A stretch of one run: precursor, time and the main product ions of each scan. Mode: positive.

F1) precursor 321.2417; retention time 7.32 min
|mass|I(rel) [%]|
|---:|---:|
|110.971|9|
|137.097|8|
|143.087|8|
|165.096|6|
|166.880|6|
|212.007|4|
|214.180|3|
|241.197|5|
|264.087|9|
|276.971|5|
|277.100|7|
|278.215|11|
|278.248|7|
|279.161|6|
|279.215|6|
|317.739|5|
|319.225|15|
|321.241|100|

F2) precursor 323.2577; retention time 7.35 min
|mass|I(rel) [%]|
|---:|---:|
|135.117|8|
|163.115|8|
|184.857|12|
|206.245|10|
|209.001|11|
|210.041|8|
|219.211|9|
|233.157|10|
|244.213|9|
|264.214|8|
|265.950|10|
|268.165|8|
|285.280|15|
|303.748|9|
|307.094|14|
|321.182|12|
|321.242|100|
|323.257|74|

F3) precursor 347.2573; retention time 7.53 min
|mass|I(rel) [%]|
|---:|---:|
|121.911|10|
|124.993|7|
|165.081|7|
|177.132|9|
|199.151|14|
|206.000|10|
|254.995|12|
|271.986|11|
|297.812|7|
|298.063|10|
|300.804|7|
|303.228|7|
|315.130|9|
|344.146|8|
|345.078|10|
|345.155|13|
|345.241|82|
|347.254|100|

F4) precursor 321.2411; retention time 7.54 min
|mass|I(rel) [%]|
|---:|---:|
|119.103|7|
|123.080|7|
|142.113|6|
|167.143|7|
|191.094|7|
|229.094|6|
|239.980|6|
|245.227|7|
|250.118|6|
|263.241|7|
|274.727|6|
|277.329|5|
|281.177|13|
|299.184|5|
|303.197|9|
|304.186|7|
|319.143|8|
|321.242|100|

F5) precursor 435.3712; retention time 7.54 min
|mass|I(rel) [%]|
|---:|---:|
|129.067|29|
|133.085|42|
|142.980|27|
|151.098|29|
|157.116|29|
|239.154|100|
|297.156|24|
|308.694|41|
|329.297|38|
|330.306|27|
|371.154|32|
|375.214|27|
|381.357|29|
|397.228|37|
|424.229|29|
|433.155|32|
|433.198|32|
|433.767|27|

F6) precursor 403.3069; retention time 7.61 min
|mass|I(rel) [%]|
|---:|---:|
|101.058|8|
|129.089|10|
|140.035|10|
|148.005|9|
|171.138|100|
|172.122|12|
|172.141|17|
|199.021|8|
|221.104|13|
|325.175|8|
|333.192|7|
|336.944|8|
|355.225|6|
|359.231|8|
|368.242|9|
|378.003|7|
|384.188|6|
|401.364|10|

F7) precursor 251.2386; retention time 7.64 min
|mass|I(rel) [%]|
|---:|---:|
|105.066|27|
|123.116|35|
|125.096|41|
|135.114|27|
|155.144|35|
|177.175|31|
|190.122|40|
|192.139|43|
|205.920|40|
|210.203|46|
|214.149|29|
|215.175|32|
|229.208|37|
|232.072|36|
|233.230|32|
|249.153|30|
|249.193|48|
|251.240|100|

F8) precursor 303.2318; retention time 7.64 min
|mass|I(rel) [%]|
|---:|---:|
|111.936|14|
|199.170|40|
|223.094|28|
|239.155|33|
|259.239|36|
|263.125|41|
|272.856|41|
|287.172|23|
|301.120|100|

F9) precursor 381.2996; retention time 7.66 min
|mass|I(rel) [%]|
|---:|---:|
|152.867|11|
|213.069|10|
|219.004|11|
|227.038|9|
|257.866|9|
|272.143|9|
|297.166|10|
|308.093|10|
|313.215|16|
|321.243|9|
|329.214|11|
|339.169|11|
|340.164|11|
|366.369|11|
|379.218|9|
|379.278|11|
|379.338|20|
|381.299|100|

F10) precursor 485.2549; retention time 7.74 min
|mass|I(rel) [%]|
|---:|---:|
|153.120|17|
|166.087|21|
|195.104|20|
|269.232|19|
|287.145|17|
|309.278|20|
|310.287|16|
|337.243|17|
|369.181|21|
|415.189|16|
|444.229|18|
|477.298|16|
|482.274|20|
|482.336|19|
|482.411|19|
|483.340|26|
|483.380|43|
|485.250|100|

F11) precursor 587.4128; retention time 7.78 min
|mass|I(rel) [%]|
|---:|---:|
|119.086|18|
|160.971|11|
|163.117|15|
|200.763|12|
|285.265|17|
|313.221|12|
|315.009|16|
|328.070|14|
|334.154|15|
|375.202|13|
|376.950|12|
|405.289|13|
|411.212|12|
|484.328|17|
|527.316|12|
|575.392|12|
|585.485|12|
|587.414|100|

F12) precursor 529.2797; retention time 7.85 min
|mass|I(rel) [%]|
|---:|---:|
|169.200|51|
|210.118|60|
|217.076|46|
|221.139|47|
|249.152|46|
|272.159|52|
|281.133|55|
|284.265|45|
|300.897|54|
|311.754|59|
|313.323|55|
|371.253|44|
|397.740|57|
|411.269|57|
|417.248|100|
|526.280|52|
|526.439|53|
|526.485|46|

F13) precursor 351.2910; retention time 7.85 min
|mass|I(rel) [%]|
|---:|---:|
|159.179|42|
|166.090|22|
|187.063|29|
|209.125|36|
|214.985|22|
|245.222|31|
|282.941|37|
|295.279|8|
|303.225|26|
|305.259|35|
|313.299|35|
|331.261|43|
|331.299|34|
|342.652|11|
|349.165|20|
|349.207|40|
|349.270|100|
|351.289|54|

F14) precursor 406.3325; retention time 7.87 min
|mass|I(rel) [%]|
|---:|---:|
|93.042|7|
|100.076|6|
|134.999|8|
|192.992|6|
|195.123|6|
|212.254|7|
|266.175|6|
|270.989|7|
|281.154|9|
|314.346|8|
|319.178|7|
|319.391|6|
|345.236|6|
|356.227|6|
|360.333|19|
|361.324|9|
|404.192|6|
|406.330|100|

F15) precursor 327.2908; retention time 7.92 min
|mass|I(rel) [%]|
|---:|---:|
|105.068|26|
|109.099|26|
|111.116|24|
|112.119|24|
|113.061|28|
|137.128|28|
|171.141|23|
|185.154|23|
|207.179|24|
|210.191|23|
|245.225|26|
|246.229|30|
|266.255|41|
|281.248|100|
|284.269|23|
|289.192|23|
|325.207|45|
|325.322|28|

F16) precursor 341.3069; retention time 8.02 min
|mass|I(rel) [%]|
|---:|---:|
|108.966|36|
|109.103|29|
|170.983|6|
|185.146|35|
|240.221|29|
|245.231|27|
|255.271|29|
|281.240|50|
|284.252|27|
|285.273|31|
|327.998|11|
|330.172|31|
|338.677|16|
|339.106|32|
|339.301|32|
|339.777|26|
|341.307|100|

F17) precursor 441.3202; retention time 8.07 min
|mass|I(rel) [%]|
|---:|---:|
|108.084|17|
|118.087|10|
|179.828|8|
|225.132|17|
|336.294|12|
|340.232|16|
|354.205|20|
|373.234|24|
|381.302|11|
|383.790|10|
|400.268|13|
|407.287|13|
|425.369|15|
|438.293|11|
|438.789|12|
|439.308|14|
|439.352|9|
|441.319|100|

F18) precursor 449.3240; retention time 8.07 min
|mass|I(rel) [%]|
|---:|---:|
|139.177|33|
|217.077|25|
|243.949|32|
|247.027|24|
|270.203|21|
|296.895|22|
|315.137|22|
|327.188|23|
|329.178|29|
|364.911|24|
|366.941|24|
|381.296|100|
|393.204|24|
|447.107|23|
|447.229|27|
|447.304|25|
|447.388|26|
|449.321|62|

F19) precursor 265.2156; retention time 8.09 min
|mass|I(rel) [%]|
|---:|---:|
|131.158|62|
|137.116|85|
|150.131|100|
|178.205|11|
|209.076|87|
|263.128|85|

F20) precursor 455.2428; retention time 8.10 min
|mass|I(rel) [%]|
|---:|---:|
|142.935|11|
|229.073|7|
|255.217|9|
|271.218|9|
|313.204|8|
|314.332|9|
|321.214|9|
|385.242|9|
|387.777|7|
|391.218|8|
|395.342|9|
|413.229|7|
|413.289|7|
|423.319|8|
|433.278|9|
|453.271|9|
|453.298|7|
|455.243|100|

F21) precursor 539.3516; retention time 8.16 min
|mass|I(rel) [%]|
|---:|---:|
|122.053|38|
|140.070|36|
|142.099|28|
|185.897|35|
|222.990|27|
|270.209|39|
|270.248|23|
|311.297|28|
|369.273|23|
|391.174|31|
|399.229|23|
|413.022|27|
|507.349|25|
|534.115|27|
|536.351|25|
|537.255|23|
|537.829|30|
|539.352|100|

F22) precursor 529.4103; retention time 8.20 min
|mass|I(rel) [%]|
|---:|---:|
|109.098|3|
|130.043|4|
|135.001|4|
|156.877|4|
|167.089|4|
|219.131|3|
|227.169|3|
|229.142|4|
|368.929|3|
|381.286|3|
|387.866|3|
|442.192|3|
|443.197|3|
|490.986|5|
|491.370|3|
|526.822|3|
|527.332|4|
|529.407|100|

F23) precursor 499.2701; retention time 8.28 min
|mass|I(rel) [%]|
|---:|---:|
|133.084|26|
|142.944|12|
|254.147|9|
|314.244|14|
|367.238|10|
|387.244|12|
|397.204|13|
|420.225|8|
|426.321|9|
|458.981|11|
|459.258|10|
|467.186|11|
|495.843|10|
|496.329|11|
|497.289|9|
|497.324|12|
|497.385|11|
|499.268|100|

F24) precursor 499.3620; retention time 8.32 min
|mass|I(rel) [%]|
|---:|---:|
|170.198|24|
|187.150|29|
|207.104|22|
|226.960|17|
|247.020|23|
|310.059|37|
|313.232|28|
|329.828|18|
|335.247|22|
|365.158|32|
|415.242|18|
|464.446|24|
|472.488|25|
|491.856|31|
|496.231|20|
|496.324|21|
|497.368|28|
|499.365|100|

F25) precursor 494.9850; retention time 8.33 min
|mass|I(rel) [%]|
|---:|---:|
|95.080|41|
|142.935|49|
|178.119|46|
|191.075|42|
|229.066|58|
|241.082|39|
|259.245|46|
|270.979|41|
|280.263|56|
|302.186|45|
|330.230|37|
|397.331|41|
|451.389|37|
|465.274|40|
|477.381|37|
|492.090|35|
|493.283|42|
|493.343|100|

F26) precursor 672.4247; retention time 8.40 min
|mass|I(rel) [%]|
|---:|---:|
|329.298|15|
|341.342|9|
|367.276|12|
|375.206|9|
|417.232|10|
|424.073|9|
|459.310|9|
|620.399|9|
|628.401|9|
|642.425|100|
|642.921|30|
|650.925|11|
|662.887|11|
|663.220|13|
|669.570|13|
|669.945|11|
|670.735|9|
|672.418|50|

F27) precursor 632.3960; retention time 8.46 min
|mass|I(rel) [%]|
|---:|---:|
|135.006|22|
|141.076|15|
|273.182|20|
|317.016|17|
|419.796|17|
|511.397|14|
|512.189|18|
|576.384|18|
|576.878|21|
|598.399|100|
|598.901|74|
|599.397|37|
|599.891|18|
|609.359|14|
|622.964|18|
|628.979|15|
|629.407|29|
|629.918|19|

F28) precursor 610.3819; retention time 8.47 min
|mass|I(rel) [%]|
|---:|---:|
|133.088|53|
|134.998|47|
|198.093|49|
|422.873|66|
|447.309|51|
|474.953|54|
|529.403|48|
|573.398|45|
|576.386|61|
|576.878|100|
|576.921|50|
|577.341|64|
|577.385|51|
|593.856|57|
|606.887|99|
|607.376|52|
|607.881|47|
|608.436|55|

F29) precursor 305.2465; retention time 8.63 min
|mass|I(rel) [%]|
|---:|---:|
|195.764|57|
|226.864|24|
|303.103|100|
|303.145|54|
|305.251|34|

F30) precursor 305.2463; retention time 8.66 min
|mass|I(rel) [%]|
|---:|---:|
|153.017|100|
|303.109|57|
|303.183|89|
|305.243|65|

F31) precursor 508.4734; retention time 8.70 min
|mass|I(rel) [%]|
|---:|---:|
|153.979|24|
|183.892|26|
|215.862|25|
|237.214|28|
|248.246|24|
|263.233|40|
|271.246|30|
|280.263|35|
|281.267|23|
|298.271|38|
|299.275|25|
|313.997|29|
|438.252|27|
|467.377|23|
|490.465|40|
|491.440|23|
|506.777|27|
|508.470|100|

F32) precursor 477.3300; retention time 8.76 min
|mass|I(rel) [%]|
|---:|---:|
|121.011|46|
|135.003|45|
|179.926|4|
|239.133|33|
|239.250|8|
|270.981|63|
|358.929|25|
|407.151|22|
|433.278|19|
|450.789|33|
|474.360|26|
|475.308|29|
|475.348|37|
|477.336|100|

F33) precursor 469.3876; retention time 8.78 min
|mass|I(rel) [%]|
|---:|---:|
|150.973|9|
|162.047|10|
|193.130|12|
|201.870|10|
|221.963|15|
|265.962|9|
|301.215|7|
|304.968|8|
|306.116|13|
|309.282|8|
|315.013|8|
|317.009|10|
|382.995|10|
|426.371|10|
|466.809|10|
|467.308|9|
|467.368|11|
|469.386|100|

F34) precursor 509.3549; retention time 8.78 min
|mass|I(rel) [%]|
|---:|---:|
|135.000|27|
|135.022|36|
|142.933|39|
|223.118|25|
|236.929|26|
|240.206|29|
|273.784|26|
|354.026|41|
|359.031|34|
|376.314|26|
|444.339|32|
|449.801|36|
|450.789|34|
|507.171|30|
|507.207|51|
|507.329|98|
|507.381|31|
|509.359|100|

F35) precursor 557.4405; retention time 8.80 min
|mass|I(rel) [%]|
|---:|---:|
|125.131|2|
|159.842|2|
|199.915|2|
|252.101|2|
|279.175|2|
|302.827|2|
|343.357|2|
|357.013|2|
|358.699|2|
|371.012|2|
|385.082|2|
|421.016|2|
|424.212|2|
|432.756|2|
|554.380|3|
|554.527|2|
|555.409|2|
|557.438|100|

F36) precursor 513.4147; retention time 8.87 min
|mass|I(rel) [%]|
|---:|---:|
|210.134|7|
|231.002|6|
|262.134|7|
|265.954|7|
|309.989|6|
|311.168|6|
|311.976|6|
|347.084|6|
|362.888|7|
|375.970|7|
|450.907|6|
|463.563|10|
|468.276|7|
|469.332|5|
|481.412|6|
|509.868|6|
|511.336|9|
|513.412|100|

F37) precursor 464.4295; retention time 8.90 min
|mass|I(rel) [%]|
|---:|---:|
|159.139|69|
|218.887|35|
|254.246|90|
|255.268|61|
|260.944|63|
|270.740|19|
|270.979|79|
|276.882|19|
|303.915|58|
|329.067|32|
|346.832|66|
|408.328|61|
|425.328|68|
|447.413|100|
|448.393|76|
|449.430|53|
|460.309|19|
|462.900|15|

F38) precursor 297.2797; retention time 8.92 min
|mass|I(rel) [%]|
|---:|---:|
|107.083|44|
|111.114|88|
|123.114|59|
|135.114|21|
|139.113|100|
|157.107|37|
|158.960|35|
|162.912|38|
|163.158|28|
|164.054|17|
|167.140|35|
|227.200|39|
|233.231|56|
|241.212|38|
|251.233|44|
|294.114|28|
|295.149|41|
|295.218|34|

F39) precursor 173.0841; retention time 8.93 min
|mass|I(rel) [%]|
|---:|---:|
|137.865|49|
|155.172|100|

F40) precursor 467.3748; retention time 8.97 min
|mass|I(rel) [%]|
|---:|---:|
|122.095|32|
|135.001|35|
|151.862|35|
|163.135|31|
|187.178|30|
|215.096|32|
|227.203|39|
|269.745|38|
|289.135|26|
|296.899|29|
|308.991|40|
|323.981|29|
|403.289|28|
|452.455|29|
|465.283|32|
|465.319|37|
|465.371|50|
|467.374|100|

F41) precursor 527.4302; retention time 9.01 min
|mass|I(rel) [%]|
|---:|---:|
|315.169|18|
|317.285|17|
|323.981|15|
|327.077|18|
|328.893|13|
|355.143|18|
|363.173|18|
|388.942|14|
|441.160|19|
|462.181|21|
|515.574|18|
|523.139|15|
|525.121|18|
|525.288|43|
|525.349|22|
|525.427|16|
|525.513|25|
|527.427|100|

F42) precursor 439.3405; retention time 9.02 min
|mass|I(rel) [%]|
|---:|---:|
|122.104|19|
|165.012|12|
|173.079|15|
|202.989|11|
|226.954|13|
|290.148|11|
|300.204|18|
|301.156|10|
|304.981|23|
|316.014|19|
|355.008|12|
|384.188|18|
|394.350|18|
|420.388|17|
|437.237|100|
|439.339|29|

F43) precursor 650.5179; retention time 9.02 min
|mass|I(rel) [%]|
|---:|---:|
|127.148|38|
|145.908|49|
|152.884|46|
|242.943|46|
|245.141|35|
|255.262|44|
|270.976|53|
|287.193|35|
|418.852|37|
|432.955|35|
|451.379|100|
|467.373|38|
|509.413|84|
|623.969|47|
|631.378|50|
|635.511|58|
|647.580|39|
|650.519|72|

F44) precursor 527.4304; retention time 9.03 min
|mass|I(rel) [%]|
|---:|---:|
|164.024|9|
|244.145|10|
|245.229|10|
|278.929|13|
|290.222|7|
|325.222|11|
|333.191|7|
|381.299|9|
|390.191|7|
|394.211|7|
|399.938|9|
|400.169|9|
|411.923|8|
|490.463|8|
|525.313|18|
|525.356|10|
|525.846|12|
|527.429|100|

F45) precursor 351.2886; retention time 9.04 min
|mass|I(rel) [%]|
|---:|---:|
|160.137|28|
|193.011|31|
|197.978|28|
|209.249|25|
|218.188|33|
|226.948|35|
|258.868|25|
|281.200|33|
|303.225|25|
|325.261|9|
|349.180|100|
|351.289|41|

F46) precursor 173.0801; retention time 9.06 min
|mass|I(rel) [%]|
|---:|---:|
|118.084|7|
|125.131|9|
|158.118|9|
|162.967|12|
|173.078|100|

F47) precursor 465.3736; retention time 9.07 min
|mass|I(rel) [%]|
|---:|---:|
|135.003|48|
|199.988|59|
|260.952|56|
|348.991|49|
|354.017|60|
|359.026|63|
|378.303|52|
|395.199|52|
|399.169|40|
|408.319|48|
|413.815|44|
|424.408|40|
|429.346|29|
|462.363|67|
|462.774|60|
|463.212|67|
|463.300|100|
|463.339|60|

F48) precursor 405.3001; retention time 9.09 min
|mass|I(rel) [%]|
|---:|---:|
|132.989|51|
|135.003|56|
|158.962|51|
|172.969|55|
|187.057|43|
|244.948|89|
|270.013|47|
|270.975|87|
|271.919|49|
|273.069|39|
|349.185|50|
|367.279|39|
|389.035|69|
|402.261|52|
|403.086|57|
|403.154|78|
|403.188|39|
|403.254|100|

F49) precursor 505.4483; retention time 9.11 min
|mass|I(rel) [%]|
|---:|---:|
|119.108|49|
|127.152|54|
|128.153|68|
|155.176|90|
|175.130|43|
|193.133|45|
|255.266|81|
|270.985|44|
|294.298|48|
|299.959|48|
|300.990|51|
|307.248|40|
|313.305|100|
|332.665|51|
|333.180|44|
|438.226|43|
|503.349|53|
|503.448|40|

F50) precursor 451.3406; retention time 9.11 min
|mass|I(rel) [%]|
|---:|---:|
|107.960|19|
|133.935|23|
|225.897|19|
|226.918|25|
|296.889|23|
|301.204|30|
|315.004|37|
|315.197|22|
|327.872|20|
|381.294|21|
|431.246|23|
|431.838|20|
|449.190|18|
|449.223|24|
|449.254|18|
|449.281|25|
|449.342|22|
|451.339|100|

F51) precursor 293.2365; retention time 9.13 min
|mass|I(rel) [%]|
|---:|---:|
|102.087|21|
|122.098|16|
|148.082|31|
|150.024|24|
|158.962|56|
|159.126|20|
|160.133|70|
|161.174|20|
|171.989|25|
|180.863|18|
|212.199|17|
|226.952|100|
|227.954|27|
|273.223|22|
|291.145|18|
|291.157|20|
|291.170|25|
|291.230|24|

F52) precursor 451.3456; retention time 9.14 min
|mass|I(rel) [%]|
|---:|---:|
|107.965|27|
|124.032|30|
|135.001|26|
|185.057|27|
|226.089|32|
|272.203|27|
|315.004|40|
|316.074|34|
|319.896|31|
|359.163|39|
|367.120|29|
|381.300|73|
|413.274|26|
|448.291|30|
|449.168|30|
|449.203|28|
|449.353|33|
|451.340|100|

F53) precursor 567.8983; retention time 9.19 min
|mass|I(rel) [%]|
|---:|---:|
|224.204|28|
|226.945|60|
|235.130|32|
|245.047|32|
|264.278|34|
|280.269|25|
|315.168|33|
|367.924|36|
|377.975|25|
|450.970|26|
|475.200|28|
|484.530|26|
|548.513|40|
|549.528|32|
|553.475|31|
|564.620|33|
|566.322|27|
|567.892|100|

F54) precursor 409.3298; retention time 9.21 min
|mass|I(rel) [%]|
|---:|---:|
|135.006|24|
|206.929|8|
|226.179|12|
|231.880|11|
|270.972|10|
|270.990|12|
|275.074|10|
|288.233|9|
|293.013|12|
|297.909|8|
|321.975|8|
|339.118|10|
|360.039|13|
|391.199|12|
|397.713|8|
|407.191|8|
|407.328|10|
|409.330|100|

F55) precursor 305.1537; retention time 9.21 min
|mass|I(rel) [%]|
|---:|---:|
|129.987|12|
|133.919|10|
|134.999|10|
|202.040|5|
|264.188|8|
|286.219|8|
|303.113|14|
|303.167|14|
|305.157|100|

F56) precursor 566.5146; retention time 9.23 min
|mass|I(rel) [%]|
|---:|---:|
|76.069|64|
|122.012|47|
|131.087|70|
|165.009|45|
|226.950|100|
|263.247|61|
|280.264|53|
|328.284|63|
|362.813|64|
|362.925|61|
|408.916|46|
|430.921|74|
|548.527|61|
|562.293|61|
|563.341|49|
|563.828|57|
|564.330|63|
|564.371|49|

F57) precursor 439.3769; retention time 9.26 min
|mass|I(rel) [%]|
|---:|---:|
|129.984|20|
|273.057|16|
|302.003|15|
|307.091|18|
|341.294|11|
|354.007|9|
|376.232|13|
|380.689|16|
|396.007|10|
|422.390|13|
|437.239|67|
|437.279|21|
|437.693|18|
|439.378|100|

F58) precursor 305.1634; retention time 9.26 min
|mass|I(rel) [%]|
|---:|---:|
|212.242|75|
|246.058|77|
|260.025|87|
|282.055|69|
|287.148|65|
|289.121|67|
|303.109|100|
|303.149|85|
|303.183|90|

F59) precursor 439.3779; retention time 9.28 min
|mass|I(rel) [%]|
|---:|---:|
|165.088|12|
|228.125|15|
|233.078|4|
|257.943|3|
|291.087|8|
|302.214|10|
|302.920|7|
|357.001|9|
|371.161|12|
|406.187|9|
|423.319|13|
|436.657|10|
|437.231|38|
|437.347|14|
|439.377|100|

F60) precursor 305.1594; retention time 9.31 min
|mass|I(rel) [%]|
|---:|---:|
|87.983|13|
|164.909|14|
|199.021|10|
|205.112|12|
|212.236|10|
|235.228|10|
|246.070|7|
|264.087|2|
|266.155|11|
|274.156|11|
|274.238|3|
|295.912|10|
|303.113|5|
|303.166|9|
|305.158|100|

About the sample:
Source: Homo sapiens
Acquired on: maXis
Extract: ethanol-water (1:1)
Clinical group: healthy
Material: skin swab
Method: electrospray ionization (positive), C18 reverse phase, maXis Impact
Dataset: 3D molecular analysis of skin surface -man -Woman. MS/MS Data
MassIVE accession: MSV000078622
